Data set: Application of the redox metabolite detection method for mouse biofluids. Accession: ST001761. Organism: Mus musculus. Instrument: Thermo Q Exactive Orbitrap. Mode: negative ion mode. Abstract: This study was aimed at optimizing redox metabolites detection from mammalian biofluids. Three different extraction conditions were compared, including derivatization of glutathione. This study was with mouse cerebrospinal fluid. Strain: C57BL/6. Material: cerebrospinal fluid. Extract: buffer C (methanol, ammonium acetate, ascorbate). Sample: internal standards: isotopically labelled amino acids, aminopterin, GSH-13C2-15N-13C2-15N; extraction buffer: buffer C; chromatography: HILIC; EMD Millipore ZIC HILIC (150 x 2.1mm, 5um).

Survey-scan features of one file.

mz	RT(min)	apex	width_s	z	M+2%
136.036	11.24	1.7e4	9	-	-
284.954	11.28	7.2e4	28	-	-
177.029	11.28	5.1e4	57	-	-
293.049	11.28	4.7e4	18	-	-
206.031	11.28	2.8e4	28	-	-
130.051	11.28	2.1e4	26	-	-
166.023	11.28	2.0e4	22	-	-
123.045	11.28	1.8e4	57	-	-
280.236	11.28	1.6e4	37	-	-
167.038	11.31	2.4e4	37	-	-
496.947	11.31	2.4e4	16	-	-
223.076	11.31	1.9e4	22	-	-
259.022	11.31	1.8e4	11	-	-
126.056	11.31	1.7e4	11	-	-
425.038	11.33	1.4e5	4	-	-
351.038	11.33	1.3e5	4	-	-
406.031	11.33	5.9e4	4	-	-
379.033	11.33	5.9e4	4	-	-
424.041	11.33	3.5e4	7	-	-
408.032	11.33	3.0e4	11	-	-
250.979	11.35	5.2e4	32	-	-
149.009	11.35	4.9e4	42	-	-
268.977	11.35	3.9e4	33	-	-
116.983	11.35	3.3e4	20	-	-
157.051	11.35	2.6e4	42	-	-
174.017	11.35	2.2e4	26	-	-
105.936	11.35	2.1e4	9	-	-
306.945	11.35	1.8e4	24	-	-
367.052	11.39	1.2e5	10	1	-
350.926	11.39	4.7e4	11	-	-
356.943	11.39	4.6e4	17	-	-
119.035	11.39	3.6e4	20	-	-
406.903	11.39	2.3e4	12	-	-
200.986	11.39	1.9e4	20	-	-
370.938	11.39	1.7e4	20	-	-
383.047	11.39	1.7e4	18	-	-
328.925	11.42	4.2e4	16	-	-
135.945	11.42	3.3e4	70	-	-
232.925	11.42	3.3e4	18	-	-
143.035	11.42	2.6e4	48	-	-
158.944	11.42	1.8e4	22	-	-
172.025	11.42	1.7e4	15	-	-
246.930	11.42	1.7e4	19	-	-
380.048	11.44	5.4e4	9	-	-
96.977	11.46	7.5e4	11	-	-
93.019	11.46	3.4e4	48	-	-
159.066	11.46	2.8e4	66	-	-
328.879	11.46	2.2e4	12	-	-
151.051	11.46	1.9e4	44	-	-
351.057	11.46	1.9e4	5	-	-
252.994	11.50	2.3e4	30	-	-
163.113	11.50	2.1e4	22	-	-
194.940	11.50	2.1e4	13	-	-
220.936	11.53	2.4e4	11	-	-
201.113	11.53	2.3e4	33	-	-
224.916	11.53	2.3e4	13	-	-
130.999	11.53	2.1e4	22	-	-
394.965	11.55	4.9e4	4	-	-
340.974	11.55	2.1e4	9	-	-
134.047	11.57	3.2e4	18	-	-
316.882	11.57	1.8e4	18	-	-
231.012	11.57	1.7e4	15	-	-
153.031	11.57	1.6e4	11	-	-
184.938	11.61	6.1e4	20	-	-
278.015	11.61	4.3e4	18	-	-
140.981	11.61	4.2e4	22	-	-
247.007	11.61	2.2e4	12	-	-
287.002	11.61	2.2e4	11	-	-
314.006	11.61	2.0e4	9	-	-
240.997	11.61	1.8e4	18	-	-
256.927	11.63	4.4e4	18	-	-
150.963	11.64	1.5e5	18	-	-
216.934	11.64	8.8e4	18	-	-
96.977	11.64	8.7e4	13	-	-
366.927	11.64	4.8e4	20	1	-
152.981	11.64	3.2e4	114	-	-
168.961	11.64	3.1e4	18	-	-
277.018	11.64	3.0e4	10	-	-
118.952	11.64	2.7e4	13	-	-
100.988	11.64	2.5e4	18	-	-
342.990	11.64	2.2e4	12	-	-
152.989	11.64	2.2e4	26	-	-
278.905	11.64	2.1e4	12	-	-
138.988	11.64	2.1e4	15	-	-
322.899	11.64	1.9e4	19	-	-
179.020	11.64	1.9e4	11	-	-
262.927	11.64	1.7e4	14	-	-
244.929	11.66	5.5e4	12	-	-
321.008	11.66	4.4e4	12	-	-
144.946	11.68	8.3e4	15	-	-
265.020	11.68	7.5e4	17	-	-
128.968	11.68	6.8e4	15	-	-
289.949	11.68	4.6e4	17	-	-
168.013	11.68	4.1e4	123	-	-
250.910	11.68	4.0e4	18	-	-
281.015	11.68	3.8e4	15	-	-
234.932	11.68	3.1e4	20	-	-
148.967	11.68	2.9e4	18	-	-
238.912	11.68	2.9e4	13	-	-
242.031	11.68	2.8e4	9	-	-
148.955	11.68	2.7e4	9	-	-
132.995	11.68	2.7e4	13	-	-
312.943	11.68	2.1e4	8	-	-
163.077	11.68	2.0e4	15	-	-
232.908	11.68	1.9e4	14	-	-
270.939	11.72	7.9e4	19	-	-
220.940	11.72	6.0e4	9	-	-
209.976	11.72	5.9e4	20	-	-
284.922	11.72	3.3e4	8	-	-
348.917	11.72	3.1e4	12	-	-
222.935	11.72	2.9e4	13	-	-
202.941	11.72	2.1e4	11	-	-
208.938	11.75	4.9e4	9	-	-
116.983	11.75	3.6e4	22	-	-
221.182	11.75	2.6e4	14	-	-
149.061	11.75	2.3e4	33	-	-
273.006	11.77	3.5e4	4	-	-
278.998	11.77	1.8e4	4	-	-
269.943	11.77	1.8e4	17	-	-
265.148	11.79	8.6e4	12	-	-
287.953	11.79	8.3e4	19	-	-
308.072	11.79	7.4e4	13	-	-
390.982	11.79	4.9e4	22	-	-
204.999	11.79	4.3e4	20	-	-
252.901	11.79	2.7e4	8	-	-
290.947	11.79	2.6e4	19	-	-
153.031	11.79	2.0e4	9	-	-
239.202	11.79	1.9e4	22	-	-
365.931	11.79	1.8e4	4	-	-
213.143	11.79	1.8e4	31	-	-
218.944	11.79	1.8e4	18	-	-
314.887	11.79	1.7e4	9	-	-
192.103	11.79	1.7e4	9	-	-
617.155	11.82	1.3e5	12	1	-
639.137	11.82	3.6e4	11	-	-
222.984	11.82	2.7e4	17	-	-
105.936	11.82	2.0e4	11	-	-
394.965	11.86	1.4e5	4	-	-
312.008	11.86	7.0e4	12	-	-
367.052	11.86	5.0e4	4	-	-
200.986	11.86	3.2e4	13	-	-
176.933	11.86	2.7e4	11	-	-
236.912	11.86	2.7e4	14	-	-
153.092	11.86	2.4e4	79	-	-
136.940	11.86	2.3e4	13	-	-
187.061	11.86	2.3e4	24	-	-
309.174	11.86	2.3e4	8	-	-
134.916	11.86	2.1e4	15	-	-
280.207	11.86	2.1e4	24	-	-
259.013	11.86	2.0e4	9	-	-
194.928	11.86	2.0e4	13	-	-
351.058	11.86	1.9e4	7	-	-
137.967	11.86	1.6e4	9	-	-
224.906	11.90	9.7e4	13	-	-
216.909	11.90	8.9e4	13	-	-
152.918	11.90	5.7e4	18	-	-
98.956	11.90	5.2e4	15	-	-
238.891	11.90	4.1e4	9	-	-
260.873	11.90	4.0e4	8	-	-
264.899	11.90	4.0e4	17	-	-
220.147	11.90	3.7e4	8	-	-
258.882	11.90	3.1e4	15	-	-
169.087	11.90	3.1e4	24	-	-
242.904	11.90	1.9e4	5	-	-
130.999	11.90	1.8e4	26	-	-
192.910	11.93	3.5e4	18	-	-
242.221	11.93	2.3e4	5	-	-
169.098	11.93	1.9e4	46	-	-
330.871	11.93	1.8e4	11	-	-
365.037	11.97	6.2e4	16	-	-
133.014	11.97	5.4e4	20	-	-
188.020	11.97	4.8e4	90	-	-
192.023	11.97	4.2e4	48	-	-
128.997	11.97	2.3e4	31	-	-
225.186	11.97	1.9e4	9	-	-
394.965	11.99	7.0e4	4	-	-
127.999	12.01	6.8e4	131	-	-
380.048	12.01	6.1e4	12	-	-
158.944	12.01	2.8e4	50	-	-
288.887	12.01	2.1e4	6	-	-
93.019	12.04	3.8e4	85	-	-
142.999	12.04	2.2e4	9	-	-
155.071	12.08	3.7e4	35	-	-
117.056	12.08	2.9e4	66	-	-
231.000	12.08	2.4e4	18	-	-
254.015	12.08	2.0e4	6	-	-
166.051	12.08	1.7e4	28	-	-
163.077	12.08	1.7e4	11	-	-
212.075	12.08	1.6e4	9	-	-
166.015	12.12	2.1e4	26	-	-
239.140	12.12	1.8e4	38	-	-
190.036	12.15	2.7e4	90	-	-
207.139	12.15	2.1e4	57	-	-
213.002	12.15	2.0e4	35	-	-
166.023	12.15	1.9e4	46	-	-
145.087	12.15	1.9e4	15	-	-
394.965	12.17	7.3e4	4	-	-
288.887	12.19	2.1e4	7	-	-
372.067	12.19	2.1e4	4	-	-
236.174	12.19	1.8e4	31	-	-
